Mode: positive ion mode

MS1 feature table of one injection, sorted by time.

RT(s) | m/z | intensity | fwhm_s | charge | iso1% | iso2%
102 | 122.081 | 3.4e0 | 4 | - | - | -
103 | 185.026 | 9.1e0 | 3 | - | - | -
103 | 206.003 | 4.6e0 | 3 | - | - | -
104 | 158.018 | 6.1e0 | 4 | - | - | -
104 | 120.086 | 6.1e0 | 4 | - | - | -
105 | 158.966 | 7.3e1 | 5 | - | - | -
105 | 114.974 | 1.5e1 | 5 | - | - | -
107 | 121.067 | 5.1e1 | 3 | - | - | -
107 | 183.095 | 1.3e1 | 4 | - | - | -
107 | 111.039 | 1.2e1 | 4 | - | - | -
107 | 140.990 | 1.1e1 | 3 | - | - | -
108 | 308.092 | 5.9e1 | 7 | - | - | -
108 | 130.968 | 4.0e1 | 9 | - | - | -
108 | 191.095 | 3.5e0 | 4 | - | - | -
109 | 130.054 | 5.7e1 | 4 | - | - | -
109 | 201.971 | 1.0e1 | 5 | - | - | -
109 | 115.048 | 5.1e0 | 4 | - | - | -
109 | 102.097 | 4.1e0 | 5 | - | - | -
109 | 111.026 | 2.5e1 | 6 | - | - | -
110 | 113.051 | 1.3e1 | 3 | - | - | -
112 | 172.965 | 6.1e0 | 3 | - | - | -
112 | 113.966 | 2.9e1 | 9 | - | - | -
112 | 112.023 | 7.4e0 | 4 | - | - | -
113 | 262.075 | 7.1e0 | 5 | - | - | -
114 | 213.983 | 5.9e1 | 4 | - | - | -
116 | 210.043 | 1.8e1 | 3 | - | - | -
116 | 114.969 | 7.5e0 | 6 | - | - | -
116 | 111.025 | 2.9e1 | 6 | - | - | -
116 | 128.953 | 2.3e1 | 5 | - | - | -
117 | 158.967 | 8.5e1 | 10 | - | - | -
117 | 202.957 | 1.1e1 | 4 | - | - | -
117 | 157.028 | 8.7e0 | 5 | - | - | -
118 | 130.972 | 3.7e1 | 6 | - | - | -
119 | 121.060 | 2.5e1 | 5 | - | - | -
120 | 101.020 | 1.0e1 | 3 | - | - | -
120 | 158.962 | 8.9e1 | 8 | - | - | -
120 | 141.964 | 7.5e1 | 4 | - | - | -
121 | 291.942 | 5.1e0 | 7 | - | - | -
123 | 101.041 | 1.5e1 | 2 | - | - | -
123 | 102.103 | 6.1e0 | 4 | - | - | -
124 | 185.014 | 9.1e0 | 5 | - | - | -
124 | 171.148 | 5.1e0 | 5 | - | - | -
124 | 139.984 | 4.6e0 | 5 | - | - | -
125 | 158.004 | 2.1e1 | 7 | - | - | -
125 | 111.030 | 3.9e1 | 7 | - | - | -
125 | 145.939 | 1.2e1 | 5 | - | - | -
126 | 102.011 | 7.1e0 | 6 | - | - | -
126 | 297.099 | 4.1e0 | 4 | - | - | -
128 | 130.969 | 5.5e1 | 11 | - | - | -
128 | 101.060 | 5.1e0 | 5 | - | - | -
128 | 171.025 | 1.6e1 | 5 | - | - | -
129 | 156.032 | 2.2e1 | 3 | - | - | -
129 | 165.052 | 7.1e0 | 6 | - | - | -
130 | 333.115 | 1.1e1 | 3 | - | - | -
130 | 112.963 | 4.1e0 | 4 | - | - | -
131 | 481.111 | 5.7e1 | 4 | - | - | -
133 | 141.962 | 8.3e1 | 9 | - | - | -
133 | 157.031 | 8.1e0 | 4 | - | - | -
133 | 308.107 | 5.1e0 | 3 | - | - | -
134 | 143.044 | 9.5e0 | 4 | - | - | -
135 | 185.944 | 5.7e0 | 4 | - | - | -
135 | 100.518 | 5.1e0 | 2 | - | - | -
136 | 132.106 | 8.2e0 | 4 | - | - | -
137 | 111.026 | 3.6e1 | 9 | - | - | -
137 | 110.012 | 9.1e0 | 5 | - | - | -
138 | 202.952 | 2.6e1 | 6 | - | - | -
138 | 156.971 | 1.2e1 | 8 | - | - | -
138 | 112.014 | 1.0e1 | 4 | - | - | -
139 | 141.048 | 2.0e1 | 3 | - | - | -
139 | 119.054 | 7.4e0 | 9 | - | - | -
139 | 139.965 | 7.1e0 | 4 | - | - | -
140 | 130.967 | 5.4e1 | 9 | - | - | -
140 | 100.505 | 5.1e0 | 6 | - | - | -
140 | 141.964 | 7.9e1 | 8 | - | - | -
140 | 158.003 | 2.3e1 | 7 | - | - | -
141 | 172.002 | 6.7e0 | 6 | - | - | -
141 | 385.116 | 3.0e0 | 4 | - | - | -
142 | 120.084 | 1.0e1 | 8 | - | - | -
142 | 210.067 | 7.3e0 | 3 | - | - | -
143 | 128.961 | 1.9e1 | 4 | - | - | -
143 | 114.981 | 1.1e1 | 5 | - | - | -
143 | 113.972 | 3.4e1 | 6 | - | - | -
143 | 143.047 | 5.9e0 | 4 | - | - | -
143 | 171.157 | 3.0e0 | 7 | - | - | -
144 | 130.970 | 6.1e1 | 5 | - | - | -
145 | 182.974 | 1.7e1 | 4 | - | - | -
145 | 130.012 | 9.1e0 | 4 | - | - | -
145 | 102.096 | 7.1e0 | 3 | - | - | -
145 | 154.972 | 1.5e1 | 6 | - | - | -
146 | 119.055 | 9.1e0 | 5 | - | - | -
146 | 117.932 | 5.1e0 | 5 | - | - | -
147 | 132.089 | 3.8e0 | 4 | - | - | -
148 | 113.969 | 3.7e1 | 4 | - | - | -
148 | 100.512 | 7.2e0 | 3 | - | - | -
150 | 158.007 | 2.7e1 | 8 | - | - | -
150 | 275.095 | 1.3e1 | 3 | - | - | -
150 | 101.052 | 1.3e1 | 3 | - | - | -
150 | 147.075 | 6.1e0 | 4 | - | - | -
151 | 139.029 | 1.7e1 | 6 | - | - | -
151 | 145.940 | 1.0e1 | 3 | - | - | -
151 | 117.945 | 5.1e0 | 4 | - | - | -
153 | 121.087 | 8.0e1 | 2 | - | - | -
153 | 149.063 | 5.7e1 | 3 | - | - | -
153 | 131.047 | 2.7e1 | 3 | - | - | -
154 | 158.015 | 2.8e1 | 3 | - | - | -
155 | 137.062 | 4.2e1 | 4 | - | - | -
155 | 112.018 | 1.9e1 | 8 | - | - | -
155 | 110.024 | 1.4e1 | 4 | - | - | -
155 | 186.955 | 3.3e1 | 3 | - | - | -
155 | 188.061 | 1.5e1 | 5 | - | - | -
156 | 144.989 | 5.1e0 | 3 | - | - | -
157 | 139.986 | 6.1e0 | 6 | - | - | -
158 | 368.108 | 9.3e1 | 4 | - | - | -
158 | 154.960 | 1.1e1 | 5 | - | - | -
159 | 113.962 | 2.1e1 | 6 | - | - | -
159 | 183.978 | 4.1e0 | 4 | - | - | -
160 | 128.956 | 1.8e1 | 4 | - | - | -
160 | 555.952 | 1.8e1 | 3 | - | - | -
162 | 208.937 | 9.1e0 | 3 | - | - | -
163 | 165.043 | 7.1e0 | 4 | - | - | -
164 | 114.968 | 8.1e0 | 5 | - | - | -
165 | 158.089 | 1.4e1 | 6 | - | - | -
165 | 143.969 | 1.4e1 | 4 | - | - | -
166 | 158.084 | 1.9e1 | 4 | - | - | -
166 | 110.018 | 1.4e1 | 10 | - | - | -
166 | 139.013 | 8.1e0 | 4 | - | - | -
166 | 137.056 | 5.1e0 | 4 | - | - | -
167 | 720.182 | 6.1e0 | 3 | - | - | -
167 | 130.969 | 5.8e1 | 14 | - | - | -
168 | 141.963 | 5.8e1 | 20 | - | - | -
169 | 113.965 | 2.9e1 | 9 | - | - | -
169 | 263.064 | 3.0e0 | 3 | - | - | -
170 | 111.024 | 5.3e1 | 10 | - | - | -
170 | 184.983 | 1.5e1 | 5 | - | - | -
170 | 203.053 | 6.1e0 | 4 | - | - | -
170 | 114.977 | 1.3e1 | 4 | - | - | -
171 | 101.040 | 9.1e0 | 2 | - | - | -
172 | 165.060 | 6.1e0 | 3 | - | - | -
174 | 147.061 | 6.1e0 | 4 | - | - | -
176 | 101.048 | 1.2e1 | 10 | - | - | -
177 | 139.012 | 9.1e0 | 4 | - | - | -
177 | 102.095 | 5.1e0 | 6 | - | - | -
177 | 186.960 | 4.5e1 | 3 | - | - | -
177 | 253.045 | 4.4e0 | 6 | - | - | -
178 | 111.518 | 9.1e0 | 3 | - | - | -
179 | 111.023 | 5.8e1 | 6 | - | - | -
180 | 149.969 | 7.7e0 | 5 | - | - | -
180 | 210.947 | 6.6e0 | 5 | - | - | -
182 | 110.018 | 2.1e1 | 7 | - | - | -
183 | 156.958 | 9.7e0 | 7 | - | - | -
183 | 111.020 | 4.4e1 | 2 | - | - | -
184 | 143.954 | 5.1e0 | 3 | - | - | -
185 | 229.146 | 1.1e1 | 5 | - | - | -
186 | 159.970 | 1.3e1 | 5 | - | - | -
186 | 101.042 | 8.1e0 | 4 | - | - | -
187 | 230.958 | 7.1e0 | 4 | - | - | -
188 | 221.041 | 7.0e0 | 3 | - | - | -
189 | 113.957 | 2.2e1 | 5 | - | - | -
189 | 210.923 | 7.1e0 | 3 | - | - | -
189 | 171.991 | 1.9e1 | 5 | - | - | -
189 | 100.509 | 1.2e1 | 6 | - | - | -
191 | 111.026 | 5.2e1 | 4 | - | - | -
191 | 130.072 | 1.6e1 | 3 | - | - | -
191 | 413.232 | 3.0e0 | 4 | - | - | -
192 | 237.084 | 2.7e1 | 3 | - | - | -
192 | 158.009 | 2.7e1 | 6 | - | - | -
192 | 192.076 | 2.1e1 | 4 | - | - | -
193 | 202.963 | 2.0e1 | 4 | - | - | -
194 | 113.966 | 3.0e1 | 9 | - | - | -
194 | 363.182 | 1.8e1 | 3 | - | - | -
194 | 412.107 | 1.5e1 | 2 | - | - | -
194 | 142.960 | 8.0e0 | 2 | - | - | -
195 | 110.020 | 2.5e1 | 11 | - | - | -
195 | 128.950 | 2.5e1 | 5 | - | - | -
198 | 339.072 | 4.7e1 | 4 | - | - | -
198 | 182.987 | 2.4e1 | 7 | - | - | -
198 | 773.242 | 1.1e1 | 3 | - | - | -
198 | 184.980 | 9.4e0 | 4 | - | - | -
199 | 295.107 | 9.1e0 | 4 | - | - | -
199 | 102.091 | 7.1e0 | 3 | - | - | -
200 | 100.015 | 3.0e0 | 5 | - | - | -
201 | 111.023 | 5.5e1 | 12 | - | - | -
201 | 171.990 | 1.6e1 | 6 | - | - | -
202 | 377.068 | 5.1e0 | 4 | - | - | -
202 | 158.012 | 4.1e1 | 5 | - | - | -
202 | 621.092 | 1.2e1 | 5 | - | - | -
203 | 601.183 | 1.8e1 | 7 | - | - | -
203 | 114.087 | 1.4e1 | 2 | - | - | -
203 | 112.018 | 1.6e1 | 2 | - | - | -
203 | 156.993 | 6.5e0 | 4 | - | - | -
205 | 655.095 | 7.5e1 | 3 | - | - | -
205 | 351.991 | 2.2e1 | 4 | - | - | -
209 | 184.999 | 1.4e1 | 6 | - | - | -
209 | 113.970 | 2.8e1 | 4 | - | - | -
210 | 171.997 | 2.2e1 | 6 | - | - | -
210 | 111.023 | 6.1e1 | 19 | - | - | -
211 | 169.980 | 1.3e1 | 3 | - | - | -
211 | 139.984 | 1.3e1 | 2 | - | - | -
212 | 165.976 | 5.1e0 | 6 | - | - | -
213 | 145.929 | 7.4e0 | 5 | - | - | -
215 | 101.048 | 9.1e0 | 7 | - | - | -
216 | 586.240 | 2.7e1 | 4 | - | - | -
216 | 139.020 | 1.4e1 | 3 | - | - | -
216 | 678.043 | 5.1e0 | 5 | - | - | -
217 | 318.020 | 1.4e1 | 3 | - | - | -
217 | 202.981 | 8.1e0 | 4 | - | - | -
218 | 436.182 | 8.0e1 | 5 | - | - | -
220 | 159.968 | 1.6e1 | 10 | - | - | -
220 | 139.030 | 1.0e1 | 4 | - | - | -
220 | 113.962 | 2.6e1 | 5 | - | - | -
222 | 128.953 | 2.0e1 | 4 | - | - | -
222 | 363.165 | 9.1e0 | 5 | - | - | -
222 | 130.970 | 7.4e1 | 54 | - | - | -
222 | 583.182 | 2.7e1 | 4 | - | - | -
224 | 113.967 | 3.5e1 | 6 | - | - | -
224 | 102.026 | 1.4e1 | 4 | - | - | -
224 | 130.973 | 6.3e1 | 6 | - | - | -
225 | 110.018 | 2.3e1 | 7 | - | - | -
226 | 159.958 | 1.1e1 | 3 | - | - | -
227 | 451.109 | 8.5e0 | 4 | - | - | -
228 | 1219.203 | 3.5e1 | 3 | - | - | -
228 | 1186.253 | 3.1e1 | 5 | - | - | -
228 | 676.090 | 2.4e1 | 4 | - | - | -
228 | 1764.322 | 6.1e1 | 4 | - | - | -
228 | 581.468 | 4.3e1 | 4 | - | - | -
229 | 635.084 | 7.5e1 | 3 | - | - | -
229 | 676.057 | 2.8e1 | 5 | - | - | -
231 | 1214.211 | 5.8e1 | 3 | - | - | -
231 | 130.969 | 5.1e1 | 6 | - | - | -
231 | 634.075 | 9.2e1 | 4 | - | - | -
231 | 338.548 | 8.2e1 | 7 | - | - | -
231 | 111.021 | 5.6e1 | 7 | - | - | -
231 | 1217.205 | 3.8e1 | 3 | - | - | -
231 | 1231.234 | 9.1e0 | 6 | - | - | -
232 | 584.504 | 3.5e1 | 2 | - | - | -
233 | 182.984 | 1.9e1 | 4 | - | - | -
234 | 141.960 | 5.2e1 | 7 | - | - | -
234 | 159.968 | 9.1e0 | 5 | - | - | -
235 | 139.028 | 1.1e1 | 4 | - | - | -
235 | 627.161 | 7.7e1 | 3 | - | - | -
235 | 113.964 | 2.0e1 | 5 | - | - | -
236 | 143.956 | 9.4e0 | 5 | - | - | -
236 | 630.126 | 2.4e1 | 4 | - | - | -
240 | 128.955 | 1.9e1 | 6 | - | - | -
240 | 216.495 | 1.7e1 | 3 | - | - | -
240 | 184.981 | 1.4e1 | 5 | - | - | -
241 | 432.009 | 7.8e1 | 4 | - | - | -
241 | 156.981 | 1.7e1 | 4 | - | - | -
242 | 435.988 | 8.8e1 | 2 | - | - | -
242 | 209.158 | 7.2e1 | 3 | - | - | -
243 | 143.963 | 1.3e1 | 5 | - | - | -
244 | 114.977 | 1.0e1 | 5 | - | - | -
244 | 566.529 | 7.1e1 | 3 | - | - | -
245 | 595.159 | 6.4e1 | 5 | - | - | -
245 | 331.061 | 2.5e1 | 2 | - | - | -
245 | 184.990 | 1.4e1 | 4 | - | - | -
246 | 361.055 | 4.0e1 | 2 | - | - | -
247 | 355.055 | 1.5e1 | 4 | - | - | -
249 | 776.199 | 1.3e1 | 5 | - | - | -
249 | 661.114 | 1.0e1 | 6 | - | - | -
251 | 130.968 | 7.1e1 | 8 | - | - | -
251 | 901.217 | 2.6e1 | 3 | - | - | -
254 | 337.059 | 4.5e1 | 5 | - | - | -
254 | 149.961 | 9.1e0 | 4 | - | - | -
254 | 154.975 | 1.2e1 | 5 | - | - | -
254 | 182.964 | 1.0e1 | 5 | - | - | -
255 | 113.968 | 2.8e1 | 7 | - | - | -
256 | 182.990 | 3.1e1 | 5 | - | - | -
257 | 1189.284 | 3.3e1 | 3 | - | - | -
257 | 747.061 | 8.1e0 | 5 | - | - | -
258 | 694.082 | 2.1e1 | 7 | - | - | -
259 | 102.023 | 1.3e1 | 5 | - | - | -
259 | 339.092 | 3.8e1 | 5 | - | - | -
260 | 611.159 | 6.5e1 | 5 | - | - | -
260 | 158.008 | 2.7e1 | 4 | - | - | -
261 | 114.968 | 8.5e0 | 7 | - | - | -
261 | 157.998 | 1.6e1 | 5 | - | - | -
262 | 186.973 | 4.2e1 | 5 | - | - | -
264 | 597.193 | 4.5e1 | 3 | - | - | -
264 | 540.202 | 2.3e1 | 3 | - | - | -
265 | 771.161 | 2.2e1 | 4 | - | - | -
266 | 841.134 | 8.7e1 | 3 | - | - | -
266 | 1302.231 | 8.7e1 | 3 | - | - | -
266 | 340.052 | 6.1e1 | 3 | - | - | -
266 | 663.130 | 3.7e1 | 4 | - | - | -
267 | 110.019 | 2.2e1 | 10 | - | - | -
268 | 102.018 | 1.1e1 | 5 | - | - | -
268 | 130.971 | 6.5e1 | 11 | - | - | -
268 | 577.143 | 2.2e1 | 4 | - | - | -
269 | 141.962 | 4.8e1 | 6 | - | - | -
269 | 102.013 | 9.5e0 | 3 | - | - | -
269 | 145.922 | 7.2e0 | 4 | - | - | -
270 | 771.265 | 5.3e1 | 4 | - | - | -
271 | 801.220 | 6.8e1 | 5 | - | - | -
271 | 596.174 | 8.7e1 | 5 | - | - | -
271 | 171.988 | 1.7e1 | 4 | - | - | -
272 | 182.984 | 2.7e1 | 6 | - | - | -
272 | 149.947 | 1.2e1 | 7 | - | - | -
272 | 701.072 | 8.1e0 | 4 | - | - | -
272 | 172.981 | 8.1e0 | 3 | - | - | -
274 | 113.966 | 2.8e1 | 5 | - | - | -
274 | 102.098 | 1.0e1 | 5 | - | - | -
274 | 111.519 | 7.1e0 | 3 | - | - | -
275 | 141.963 | 5.6e1 | 9 | - | - | -
275 | 791.160 | 4.1e0 | 5 | - | - | -
276 | 112.019 | 2.9e1 | 7 | - | - | -
276 | 130.970 | 8.1e1 | 6 | - | - | -
277 | 581.152 | 5.4e1 | 3 | - | - | -
277 | 113.960 | 2.9e1 | 8 | - | - | -
278 | 182.992 | 1.5e1 | 4 | - | - | -
278 | 100.510 | 1.8e1 | 6 | - | - | -
279 | 159.970 | 1.8e1 | 4 | - | - | -
279 | 441.080 | 1.5e1 | 5 | - | - | -
279 | 538.228 | 6.9e1 | 3 | - | - | -
280 | 358.151 | 5.1e1 | 3 | - | - | -
280 | 182.955 | 8.3e0 | 5 | - | - | -
280 | 544.179 | 3.9e1 | 3 | - | - | -
280 | 110.019 | 2.6e1 | 8 | - | - | -
281 | 112.015 | 2.6e1 | 4 | - | - | -
282 | 112.010 | 2.1e1 | 5 | - | - | -
282 | 332.156 | 1.8e1 | 3 | - | - | -
282 | 313.143 | 1.2e1 | 3 | - | - | -
283 | 263.082 | 8.1e0 | 3 | - | - | -
284 | 182.983 | 2.3e1 | 5 | - | - | -
284 | 573.178 | 2.2e1 | 3 | - | - | -
285 | 158.009 | 2.4e1 | 10 | - | - | -
285 | 112.020 | 3.2e1 | 3 | - | - | -
285 | 340.071 | 1.3e1 | 4 | - | - | -
285 | 258.879 | 1.2e1 | 5 | - | - | -
286 | 130.970 | 7.3e1 | 9 | - | - | -
286 | 186.964 | 6.9e1 | 5 | - | - | -
287 | 760.203 | 7.1e0 | 4 | - | - | -
287 | 595.158 | 6.6e1 | 4 | - | - | -
287 | 143.034 | 5.1e0 | 6 | - | - | -
288 | 202.948 | 1.2e1 | 3 | - | - | -
288 | 100.517 | 1.0e1 | 4 | - | - | -
288 | 129.042 | 8.1e0 | 3 | - | - | -
289 | 110.021 | 2.3e1 | 5 | - | - | -
290 | 577.158 | 4.8e1 | 3 | - | - | -
290 | 147.047 | 8.1e1 | 5 | - | - | -
291 | 165.054 | 5.0e1 | 3 | - | - | -
292 | 798.699 | 4.9e1 | 3 | - | - | -
292 | 1601.309 | 2.0e1 | 4 | - | - | -
292 | 714.285 | 2.0e1 | 3 | - | - | -
292 | 853.121 | 1.1e1 | 3 | - | - | -
292 | 776.607 | 3.3e1 | 3 | - | - | -
292 | 840.139 | 1.9e1 | 4 | - | - | -
293 | 797.096 | 2.6e1 | 3 | - | - | -
293 | 827.132 | 4.9e1 | 4 | - | - | -
294 | 770.172 | 4.7e1 | 3 | - | - | -
294 | 158.011 | 2.7e1 | 5 | - | - | -
294 | 385.135 | 9.3e1 | 3 | - | - | -
294 | 110.017 | 2.5e1 | 6 | - | - | -
294 | 709.101 | 1.7e1 | 3 | - | - | -
295 | 114.976 | 1.2e1 | 5 | - | - | -
295 | 102.012 | 7.1e0 | 4 | - | - | -
296 | 130.971 | 7.3e1 | 6 | - | - | -
296 | 102.034 | 1.4e1 | 6 | - | - | -
296 | 112.960 | 1.0e1 | 4 | - | - | -
298 | 159.968 | 1.9e1 | 5 | - | - | -
298 | 210.935 | 8.1e0 | 5 | - | - | -
299 | 186.960 | 6.6e1 | 9 | - | - | -
299 | 347.057 | 3.5e1 | 4 | - | - | -
300 | 113.965 | 3.1e1 | 9 | - | - | -
301 | 112.017 | 4.2e1 | 5 | - | - | -
301 | 110.016 | 2.7e1 | 5 | - | - | -
302 | 515.190 | 8.2e1 | 4 | - | - | -
304 | 158.003 | 2.7e1 | 9 | - | - | -
305 | 130.971 | 8.7e1 | 9 | - | - | -
305 | 112.017 | 3.3e1 | 4 | - | - | -
305 | 130.014 | 1.2e1 | 5 | - | - | -
306 | 139.023 | 1.2e1 | 11 | - | - | -
307 | 627.177 | 3.5e1 | 4 | - | - | -
308 | 552.221 | 2.3e1 | 4 | - | - | -
309 | 128.948 | 3.8e1 | 4 | - | - | -
311 | 102.016 | 1.5e1 | 8 | - | - | -
311 | 100.510 | 1.5e1 | 10 | - | - | -
311 | 145.939 | 1.2e1 | 6 | - | - | -
312 | 110.018 | 3.3e1 | 5 | - | - | -
312 | 102.091 | 6.1e0 | 4 | - | - | -
313 | 159.966 | 2.1e1 | 6 | - | - | -
313 | 182.996 | 1.8e1 | 3 | - | - | -
314 | 130.972 | 7.6e1 | 5 | - | - | -
314 | 821.291 | 6.3e0 | 3 | - | - | -
314 | 141.963 | 5.4e1 | 15 | - | - | -
315 | 112.525 | 7.1e0 | 5 | - | - | -
315 | 105.045 | 2.4e1 | 4 | - | - | -
316 | 128.955 | 3.3e1 | 9 | - | - | -
316 | 143.041 | 9.1e0 | 6 | - | - | -
316 | 156.963 | 1.7e1 | 5 | - | - | -
317 | 171.996 | 2.2e1 | 4 | - | - | -
318 | 525.112 | 6.5e1 | 4 | - | - | -
318 | 590.047 | 1.9e1 | 3 | - | - | -
318 | 563.157 | 1.5e1 | 4 | - | - | -
319 | 589.067 | 4.1e1 | 5 | - | - | -
319 | 757.200 | 3.1e1 | 4 | - | - | -
319 | 140.990 | 1.0e1 | 6 | - | - | -
319 | 955.245 | 8.1e1 | 3 | - | - | -
320 | 565.171 | 2.7e1 | 3 | - | - | -
320 | 113.971 | 3.3e1 | 6 | - | - | -
